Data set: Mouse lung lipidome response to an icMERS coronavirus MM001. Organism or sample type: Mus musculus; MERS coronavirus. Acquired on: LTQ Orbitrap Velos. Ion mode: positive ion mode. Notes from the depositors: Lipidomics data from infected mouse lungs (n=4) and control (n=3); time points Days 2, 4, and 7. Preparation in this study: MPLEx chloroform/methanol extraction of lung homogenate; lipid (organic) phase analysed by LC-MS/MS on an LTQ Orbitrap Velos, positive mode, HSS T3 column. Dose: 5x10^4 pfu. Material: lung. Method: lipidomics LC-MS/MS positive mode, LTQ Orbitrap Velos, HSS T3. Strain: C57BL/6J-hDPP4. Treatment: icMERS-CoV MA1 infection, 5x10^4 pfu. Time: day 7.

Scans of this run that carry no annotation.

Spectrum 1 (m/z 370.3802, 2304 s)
#m/z | Abund
328.082 | 100
352.358 | 58
106.086 | 45
325.329 | 42
128.953 | 36
338.345 | 15
224.111 | 14
96.048 | 13
336.954 | 12
106.930 | 11
284.182 | 11
153.839 | 10

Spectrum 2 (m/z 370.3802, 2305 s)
#m/z | Abund
352.397 | 100
353.284 | 49
310.290 | 18
355.232 | 16
312.232 | 15
311.275 | 14
334.317 | 12
362.099 | 12
328.312 | 9
329.122 | 9
282.012 | 9
314.189 | 7
133.078 | 7
327.181 | 7
211.164 | 7
285.045 | 6
324.321 | 6
335.328 | 6
106.103 | 6
227.143 | 5
161.190 | 5
265.173 | 5

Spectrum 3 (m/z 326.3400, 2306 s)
#m/z | Abund
250.999 | 100
308.288 | 95
309.236 | 74
267.230 | 65
266.168 | 24
281.233 | 17
298.371 | 15
207.104 | 14
248.200 | 12
318.103 | 12
268.200 | 12
264.333 | 10
291.336 | 10
252.164 | 9
234.266 | 8
290.313 | 8
201.168 | 7
212.216 | 7
265.311 | 7
270.264 | 7
231.282 | 7
282.205 | 6

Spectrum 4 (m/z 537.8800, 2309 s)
#m/z | Abund
478.865 | 100
419.852 | 48
322.914 | 25
417.034 | 24
299.061 | 21
301.059 | 20
149.045 | 18
281.051 | 13
283.048 | 13
304.904 | 13
453.857 | 12
360.839 | 10
300.061 | 9
282.051 | 7
436.855 | 7
435.845 | 7
416.036 | 5
361.025 | 4
151.041 | 4
346.974 | 4
167.055 | 4
505.106 | 4

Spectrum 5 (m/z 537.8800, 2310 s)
#m/z | Abund
521.229 | 100
505.182 | 35
520.425 | 34
281.180 | 12
479.062 | 11
477.839 | 10
283.192 | 10
519.456 | 9
282.116 | 6
504.159 | 5
494.280 | 3
420.039 | 2
453.208 | 2

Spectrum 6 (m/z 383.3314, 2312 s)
#m/z | Abund
365.412 | 100
323.351 | 39
366.405 | 24
321.245 | 11
327.292 | 11
338.816 | 9
157.154 | 8
177.200 | 8
337.340 | 8
341.304 | 8
271.303 | 8
324.346 | 7
325.336 | 7
175.170 | 6
301.326 | 6
213.217 | 6
305.276 | 6
191.241 | 6
309.259 | 5
283.247 | 5
161.138 | 4
137.136 | 4

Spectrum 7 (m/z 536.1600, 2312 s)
#m/z | Abund
299.062 | 100
281.051 | 76
149.045 | 63
415.036 | 35
344.976 | 27
359.028 | 15
167.055 | 15
221.084 | 14
341.017 | 9
223.064 | 9
417.857 | 8
225.043 | 7
239.094 | 6
326.966 | 6
476.869 | 4
193.050 | 4
147.065 | 3
355.068 | 3
322.916 | 2
358.845 | 2
320.919 | 2

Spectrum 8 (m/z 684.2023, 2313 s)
#m/z | Abund
359.028 | 100
341.018 | 66
355.070 | 60
221.084 | 39
225.043 | 34
429.088 | 33
149.045 | 30
285.010 | 22
239.095 | 18
299.062 | 16
281.051 | 14
400.984 | 12
167.056 | 7
418.995 | 6
223.063 | 5
475.004 | 5
207.033 | 3
266.997 | 3
415.036 | 3
489.060 | 3
569.397 | 2

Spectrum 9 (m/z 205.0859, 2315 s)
#m/z | Abund
187.923 | 100
205.089 | 88
107.871 | 83
159.978 | 82
197.240 | 74
126.016 | 72
166.120 | 66

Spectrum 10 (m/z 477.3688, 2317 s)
#m/z | Abund
460.430 | 100
459.480 | 87
417.345 | 29
419.268 | 19
393.126 | 12
433.419 | 10
469.119 | 10
436.306 | 10
418.335 | 9
435.462 | 9
379.344 | 8
421.354 | 8
403.396 | 8
334.218 | 6
434.370 | 6
442.513 | 6
407.474 | 6
447.665 | 6
461.497 | 5
429.650 | 5
357.350 | 5
373.878 | 4

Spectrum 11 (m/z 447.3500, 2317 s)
#m/z | Abund
149.023 | 100
349.156 | 7
299.221 | 7
378.428 | 7
255.723 | 6
382.471 | 6
292.933 | 6
122.056 | 6
357.804 | 6
103.032 | 6
369.433 | 6
397.746 | 5

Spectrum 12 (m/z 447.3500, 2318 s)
#m/z | Abund
289.075 | 100
141.081 | 67
307.262 | 38
429.344 | 19
431.130 | 17
430.240 | 9
149.109 | 5
438.841 | 4
370.276 | 4
389.221 | 4
387.158 | 4
405.269 | 3
349.247 | 2

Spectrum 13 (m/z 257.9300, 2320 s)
#m/z | Abund
257.932 | 100
90.055 | 24
223.133 | 9
113.059 | 6
239.162 | 4
126.838 | 4
120.161 | 4
124.168 | 4
98.002 | 4

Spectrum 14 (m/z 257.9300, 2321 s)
#m/z | Abund
240.237 | 100
223.183 | 58
216.154 | 28
158.136 | 20
214.010 | 18
97.110 | 16
155.171 | 15
172.223 | 14
201.219 | 14
145.911 | 6
121.164 | 6
60.066 | 6

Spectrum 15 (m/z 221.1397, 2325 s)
#m/z | Abund
203.198 | 100
118.144 | 70
165.181 | 53
204.172 | 19
175.145 | 12
161.064 | 12
162.032 | 7
166.090 | 5
111.119 | 4
137.183 | 4
160.164 | 2

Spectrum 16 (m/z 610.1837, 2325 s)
#m/z | Abund
355.070 | 100
221.084 | 27
285.010 | 27
299.062 | 19
149.045 | 16
281.051 | 14
239.095 | 13
400.984 | 11
415.037 | 10
418.996 | 7
344.976 | 5
266.999 | 5
167.055 | 4
283.263 | 4
225.042 | 2
489.053 | 2

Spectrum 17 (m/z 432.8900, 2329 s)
#m/z | Abund
320.943 | 100
415.339 | 79
322.910 | 72
416.284 | 38
319.042 | 16
414.301 | 14
208.874 | 12
211.082 | 12
373.319 | 11
289.174 | 11
275.249 | 11
313.346 | 10
141.175 | 9
127.140 | 8
345.213 | 8
397.367 | 6
389.131 | 5
387.324 | 5
311.282 | 5
375.048 | 5
390.319 | 4
328.746 | 4

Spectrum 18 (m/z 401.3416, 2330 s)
#m/z | Abund
383.343 | 100
401.341 | 61
365.346 | 35
384.253 | 19
392.958 | 11
355.336 | 10
341.169 | 9
201.152 | 8
283.298 | 8
271.203 | 7
257.152 | 7
313.328 | 7
343.160 | 6
366.236 | 6
342.135 | 6
255.268 | 5
385.206 | 4
329.283 | 4
312.299 | 4
327.205 | 4
217.220 | 4
175.078 | 4

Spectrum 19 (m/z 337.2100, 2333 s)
#m/z | Abund
319.385 | 100
277.259 | 58
320.377 | 15
321.217 | 12
279.247 | 11
221.003 | 9
301.327 | 8
151.167 | 6
263.328 | 5
309.372 | 5
281.343 | 5
177.200 | 5
237.281 | 5
253.296 | 5
225.286 | 5
207.204 | 4
233.057 | 4
141.127 | 4
193.249 | 4
137.178 | 4
297.275 | 4
195.162 | 3

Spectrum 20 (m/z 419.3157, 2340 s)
#m/z | Abund
275.125 | 100
127.062 | 63
293.165 | 36
85.100 | 19
148.974 | 14
274.244 | 9
402.261 | 3
289.150 | 3
261.188 | 3
401.291 | 2

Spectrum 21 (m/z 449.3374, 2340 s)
#m/z | Abund
431.410 | 100
432.390 | 50
389.402 | 28
291.310 | 10
393.378 | 10
363.359 | 9
365.304 | 9
413.259 | 9
405.272 | 9
364.273 | 8
373.459 | 8
377.350 | 8
407.460 | 5
375.421 | 5
307.192 | 5
390.921 | 5
289.168 | 5
347.986 | 4
386.677 | 4
352.224 | 4
206.035 | 4
403.301 | 4

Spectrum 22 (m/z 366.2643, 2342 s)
#m/z | Abund
349.431 | 100
348.348 | 82
309.249 | 31
307.137 | 17
323.273 | 12
306.236 | 12
308.325 | 11
298.357 | 9
322.285 | 8
305.291 | 7
226.276 | 7
205.232 | 7
227.092 | 7
208.109 | 6
282.254 | 6
167.198 | 6
312.219 | 6
191.132 | 5
340.102 | 5
279.341 | 5
350.330 | 5
212.065 | 4

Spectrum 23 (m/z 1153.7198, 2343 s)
#m/z | Abund
1135.768 | 100
985.965 | 74
846.687 | 69
1110.301 | 51
608.660 | 51
935.868 | 45
684.956 | 43
521.501 | 41
1093.993 | 39
264.282 | 30
756.592 | 29
750.760 | 26
1121.609 | 25
1068.856 | 19
869.431 | 19
1115.528 | 19
1105.783 | 18
702.017 | 17
1091.328 | 16
1095.192 | 16
825.719 | 16
761.841 | 15

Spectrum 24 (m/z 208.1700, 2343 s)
#m/z | Abund
208.169 | 100
190.123 | 1
166.125 | 1
166.159 | 1
190.159 | 1
166.088 | 1
179.130 | 1

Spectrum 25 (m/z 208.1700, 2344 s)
#m/z | Abund
191.201 | 100
190.203 | 49
149.179 | 35
167.067 | 19
164.207 | 12
152.131 | 12
151.126 | 9
148.139 | 9
116.133 | 7
173.209 | 7
136.096 | 6
120.130 | 3

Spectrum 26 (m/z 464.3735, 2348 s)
#m/z | Abund
419.375 | 100
447.384 | 25
446.456 | 11
404.382 | 3
428.434 | 3
406.400 | 2
405.288 | 2

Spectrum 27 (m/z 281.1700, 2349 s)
#m/z | Abund
207.105 | 100
206.127 | 71
263.260 | 65
205.121 | 26
221.179 | 25
151.067 | 11
150.067 | 11
245.303 | 10
264.312 | 10
239.117 | 7
149.026 | 6
204.150 | 3
223.221 | 3
167.184 | 3
222.232 | 3
225.262 | 3
207.983 | 3
181.191 | 3
193.191 | 3
123.086 | 3
238.126 | 3
197.164 | 2

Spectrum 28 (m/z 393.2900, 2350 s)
#m/z | Abund
375.365 | 100
281.181 | 73
150.100 | 50
148.961 | 50
280.239 | 39
151.027 | 38
376.262 | 27
113.122 | 22
279.289 | 14
263.293 | 12
357.385 | 11
333.218 | 10
334.179 | 10
335.218 | 10
261.304 | 8
155.086 | 7
167.126 | 7
169.080 | 6
309.110 | 6
168.045 | 5
253.284 | 5
384.406 | 5

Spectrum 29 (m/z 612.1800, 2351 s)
#m/z | Abund
357.067 | 100
355.069 | 59
356.070 | 37
221.084 | 30
149.045 | 24
285.010 | 23
287.006 | 19
299.062 | 16
402.983 | 15
223.080 | 14
239.094 | 12
417.035 | 12
283.047 | 11
281.050 | 10
286.009 | 10
301.058 | 10
222.084 | 9
420.992 | 9
241.090 | 8
300.063 | 7
167.055 | 7
491.051 | 5

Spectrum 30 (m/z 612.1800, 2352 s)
#m/z | Abund
357.151 | 100
355.150 | 64
356.155 | 40
595.530 | 17
594.587 | 15
579.266 | 11
283.230 | 8
373.209 | 7
221.243 | 5
281.132 | 4
577.344 | 4
568.429 | 4
358.182 | 3
554.484 | 3
372.234 | 3
593.815 | 3
299.173 | 2
549.349 | 2
527.279 | 2
282.259 | 2
551.633 | 2

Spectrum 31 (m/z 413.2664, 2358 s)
#m/z | Abund
395.405 | 100
301.202 | 73
269.218 | 35
396.378 | 19
255.267 | 17
302.181 | 16
353.290 | 11
273.275 | 9
129.084 | 9
171.047 | 8
377.363 | 7
367.397 | 7
355.266 | 6
339.216 | 6
287.323 | 5
329.147 | 5
313.306 | 5
299.308 | 5
370.419 | 4
378.315 | 4
369.319 | 4
371.266 | 4

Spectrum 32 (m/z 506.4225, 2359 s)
#m/z | Abund
488.518 | 100
489.373 | 57
446.729 | 28
419.190 | 18
462.221 | 16
464.430 | 16
421.215 | 14
497.949 | 13
471.489 | 12
425.187 | 11
448.398 | 11
404.911 | 10
387.235 | 9
449.268 | 8
444.355 | 8
495.199 | 7
422.083 | 7
97.048 | 6
474.309 | 6
429.086 | 6
428.337 | 6
306.781 | 5

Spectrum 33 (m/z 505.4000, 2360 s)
#m/z | Abund
487.407 | 100
497.049 | 56
488.416 | 36
445.247 | 34
447.375 | 29
469.556 | 20
283.211 | 10
389.234 | 9
282.340 | 9
496.129 | 7
461.508 | 7
374.214 | 7
420.239 | 6
472.339 | 6
446.124 | 6
323.173 | 6
391.821 | 6
263.115 | 5
497.843 | 5
213.119 | 5
154.849 | 5
462.723 | 5

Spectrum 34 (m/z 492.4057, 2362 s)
#m/z | Abund
447.447 | 100
475.401 | 72
474.351 | 55
484.434 | 15
432.342 | 13
483.544 | 13
449.277 | 12
476.454 | 11
456.317 | 9
407.039 | 9
434.400 | 8
435.282 | 7
388.280 | 7
433.521 | 6
457.200 | 6
357.111 | 6
389.305 | 4
309.310 | 4
429.721 | 4
353.189 | 4
386.431 | 4
424.455 | 4

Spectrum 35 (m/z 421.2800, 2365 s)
#m/z | Abund
421.285 | 100
350.199 | 55
309.160 | 37
308.152 | 31
251.081 | 25
322.163 | 8
321.159 | 6
351.206 | 3
403.274 | 3
239.081 | 1

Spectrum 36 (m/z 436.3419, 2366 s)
#m/z | Abund
391.318 | 100
418.382 | 14
419.376 | 5
323.063 | 3
325.037 | 3
377.294 | 3
378.270 | 3
324.083 | 2
376.311 | 2

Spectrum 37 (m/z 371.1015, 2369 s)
#m/z | Abund
355.140 | 100
259.178 | 28
241.258 | 10
353.368 | 8
129.005 | 7
147.031 | 5
268.313 | 4
177.157 | 4
311.068 | 4
265.237 | 2

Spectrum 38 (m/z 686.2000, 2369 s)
#m/z | Abund
361.026 | 100
359.028 | 99
357.067 | 69
343.016 | 61
355.069 | 58
341.017 | 57
431.086 | 56
149.044 | 53
221.084 | 51
360.028 | 45
225.042 | 43
239.094 | 32
356.070 | 30
342.017 | 25
285.009 | 25
429.087 | 25
222.085 | 18
430.088 | 18
223.077 | 17
281.049 | 15
299.061 | 14
287.007 | 14

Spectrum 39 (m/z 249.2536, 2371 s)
#m/z | Abund
127.969 | 100

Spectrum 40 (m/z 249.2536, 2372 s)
#m/z | Abund
231.238 | 100
189.184 | 18
207.125 | 18
193.157 | 15
221.188 | 13
135.044 | 12
157.160 | 11
176.108 | 10
160.153 | 9
167.105 | 8
147.062 | 7
187.035 | 7
151.151 | 7
149.120 | 6
169.106 | 6
205.188 | 4
112.122 | 4
166.207 | 4
191.159 | 3
175.199 | 3
109.096 | 3

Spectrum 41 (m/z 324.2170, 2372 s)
#m/z | Abund
306.169 | 100
149.023 | 81
306.244 | 58
306.200 | 40
149.151 | 34

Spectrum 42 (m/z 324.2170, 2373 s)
#m/z | Abund
279.185 | 100
306.199 | 26
307.273 | 14
264.195 | 11
289.342 | 6
265.161 | 5
266.246 | 5
283.069 | 3
239.221 | 3
237.189 | 3
278.195 | 3
280.134 | 2
290.134 | 2
143.184 | 2
262.141 | 2
267.152 | 2

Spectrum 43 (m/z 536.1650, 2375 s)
#m/z | Abund
299.062 | 100
281.051 | 76
149.045 | 59
415.036 | 52
344.976 | 22
476.870 | 18
417.856 | 18
359.028 | 17
167.055 | 15
221.084 | 12
223.063 | 11
341.017 | 10
326.965 | 6
239.094 | 5
320.919 | 5
225.043 | 5
451.861 | 3
302.910 | 3
147.065 | 3
193.049 | 3
355.071 | 3
322.915 | 3

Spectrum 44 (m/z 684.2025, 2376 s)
#m/z | Abund
359.028 | 100
341.018 | 64
149.045 | 51
225.042 | 39
221.084 | 39
355.070 | 36
285.009 | 33
239.094 | 19
299.061 | 19
281.051 | 16
400.984 | 12
167.055 | 11
418.994 | 9
324.985 | 9
223.063 | 6
267.000 | 6
429.087 | 5
265.271 | 5
264.269 | 3
207.033 | 3
342.998 | 3
569.404 | 3

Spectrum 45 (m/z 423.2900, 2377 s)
#m/z | Abund
423.291 | 100
352.205 | 29
310.161 | 20
351.202 | 15
311.166 | 14
309.156 | 10
252.085 | 6
253.087 | 5
251.081 | 3
308.152 | 2
350.198 | 2
353.213 | 1
405.281 | 1
324.168 | 1
323.166 | 1

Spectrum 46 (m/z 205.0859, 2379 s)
#m/z | Abund
162.929 | 100
90.893 | 68
177.097 | 67
148.986 | 66
149.016 | 61

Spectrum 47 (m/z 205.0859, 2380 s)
#m/z | Abund
149.062 | 100
164.057 | 14
128.121 | 12

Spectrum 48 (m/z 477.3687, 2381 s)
#m/z | Abund
460.385 | 100
459.399 | 73
403.263 | 17
417.325 | 14
418.169 | 11
441.761 | 11
432.445 | 9
419.404 | 9
301.283 | 7
305.370 | 7
435.127 | 6
393.169 | 5
434.198 | 5
165.186 | 5
389.396 | 4
415.435 | 4
469.333 | 4
414.224 | 4
435.900 | 4
310.344 | 4
123.056 | 4
181.143 | 4

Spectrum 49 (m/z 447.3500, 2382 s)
#m/z | Abund
149.023 | 100
164.921 | 6
264.738 | 6
361.021 | 5
161.170 | 5
358.811 | 4

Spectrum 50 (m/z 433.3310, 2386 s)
#m/z | Abund
98.984 | 100
210.950 | 17
208.953 | 12
149.023 | 10
212.948 | 3
133.086 | 2

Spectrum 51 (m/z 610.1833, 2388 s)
#m/z | Abund
355.070 | 100
221.084 | 28
285.010 | 28
299.062 | 18
149.045 | 16
281.051 | 14
239.095 | 13
400.984 | 10
415.036 | 10
418.995 | 7
283.264 | 4
344.976 | 4
266.999 | 4
167.055 | 3

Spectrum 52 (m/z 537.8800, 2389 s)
#m/z | Abund
478.865 | 100
419.852 | 50
417.035 | 27
322.914 | 27
301.059 | 26
149.045 | 25
283.048 | 24
299.061 | 22
281.050 | 16
304.904 | 15
300.062 | 11
453.857 | 11
360.839 | 10
282.051 | 9
436.855 | 8
435.848 | 7
151.041 | 5
221.084 | 5
505.105 | 5
416.037 | 5
361.026 | 5
167.055 | 5

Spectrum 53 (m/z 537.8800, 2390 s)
#m/z | Abund
521.279 | 100
505.218 | 40
520.599 | 35
519.661 | 13
479.031 | 10
281.178 | 10
478.086 | 10
283.180 | 9
504.266 | 5
282.124 | 5
480.063 | 4
477.361 | 4
419.993 | 4
493.697 | 3
529.297 | 3
299.357 | 2
417.286 | 2

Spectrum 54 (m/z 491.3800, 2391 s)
#m/z | Abund
473.398 | 100
431.415 | 58
474.472 | 55
455.429 | 22
433.458 | 20
270.211 | 20
406.979 | 19
483.224 | 18
429.244 | 12
371.167 | 10
335.306 | 9
463.371 | 9
403.381 | 9
449.537 | 9
475.465 | 8
311.219 | 7
401.369 | 6
482.271 | 6
294.261 | 6
391.320 | 6
373.188 | 6
197.184 | 6

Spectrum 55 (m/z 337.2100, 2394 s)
#m/z | Abund
296.863 | 100
296.149 | 97
109.101 | 67
239.128 | 60
319.264 | 57
135.116 | 56
221.117 | 54
217.145 | 46
295.189 | 46
320.873 | 45
123.117 | 44
277.181 | 43
189.124 | 39
278.852 | 34
149.134 | 33
317.263 | 32
234.268 | 29

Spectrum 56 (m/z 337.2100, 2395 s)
#m/z | Abund
319.260 | 100
277.140 | 58
295.307 | 24
279.300 | 13
309.244 | 11
320.292 | 11
237.218 | 11
263.246 | 11
249.262 | 9
197.255 | 7
278.141 | 6
321.100 | 6
293.131 | 6
259.248 | 5
302.259 | 5
305.070 | 5
296.299 | 4
217.151 | 4
151.190 | 4
238.174 | 4
281.237 | 4
165.157 | 4

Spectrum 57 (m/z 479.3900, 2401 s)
#m/z | Abund
419.852 | 100
360.839 | 29
322.914 | 23
304.904 | 17
420.855 | 14
167.995 | 6
109.101 | 4
95.086 | 4
347.298 | 3
434.993 | 3
143.088 | 3
297.905 | 3
212.151 | 3
130.144 | 3
320.785 | 3
190.118 | 3
223.765 | 3

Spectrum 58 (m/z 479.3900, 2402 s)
#m/z | Abund
461.425 | 100
462.347 | 84
434.390 | 60
419.379 | 30
420.312 | 14
433.489 | 13
421.268 | 12
467.898 | 8
167.943 | 8
405.366 | 8
418.390 | 7
321.266 | 6
463.216 | 6
435.375 | 5
408.311 | 5
359.292 | 5
394.279 | 5
205.217 | 5
349.427 | 5
395.095 | 5
193.210 | 4
422.053 | 4

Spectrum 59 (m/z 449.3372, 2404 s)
#m/z | Abund
431.411 | 100
391.386 | 30
432.330 | 27
389.206 | 21
413.461 | 19
390.298 | 17
291.316 | 15
307.065 | 12
433.470 | 10
376.426 | 10
440.347 | 10
404.384 | 8
403.486 | 8
365.073 | 7
414.224 | 7
405.115 | 7
317.340 | 5
392.399 | 5
345.243 | 5
329.349 | 5
393.422 | 5
406.189 | 4

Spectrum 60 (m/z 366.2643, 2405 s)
#m/z | Abund
348.299 | 100
349.374 | 71
309.063 | 38
306.381 | 25
279.042 | 14
340.108 | 13
195.196 | 10
330.377 | 10
321.182 | 9
324.290 | 9
250.238 | 8
283.085 | 7
337.309 | 7
186.098 | 6
312.282 | 6
303.270 | 5
320.347 | 5
281.087 | 5
319.659 | 5
269.167 | 4
235.997 | 4
95.126 | 4

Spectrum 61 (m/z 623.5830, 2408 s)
#m/z | Abund
286.209 | 100
547.575 | 40
605.509 | 35
614.849 | 19
606.618 | 19
337.284 | 10
563.283 | 9
567.315 | 6
535.208 | 5
579.411 | 5
615.519 | 5
539.229 | 4
433.432 | 4
565.595 | 4
221.149 | 3
552.201 | 3
423.343 | 3
392.191 | 3
581.372 | 3
298.074 | 3
503.121 | 3
563.883 | 2

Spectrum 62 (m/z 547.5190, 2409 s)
#m/z | Abund
210.207 | 100
530.613 | 88
227.235 | 31
529.520 | 14
211.260 | 5
531.667 | 5
512.582 | 3
209.196 | 3
487.431 | 2
488.564 | 2

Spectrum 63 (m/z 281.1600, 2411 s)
#m/z | Abund
207.095 | 100
206.109 | 52
263.269 | 51
205.238 | 18
151.008 | 14
150.038 | 12
245.228 | 10
264.188 | 8
221.196 | 7
148.983 | 7
223.154 | 6
235.224 | 5
222.155 | 4
253.263 | 4
181.131 | 4
239.233 | 4
123.038 | 3
169.158 | 3
225.201 | 2
137.166 | 2
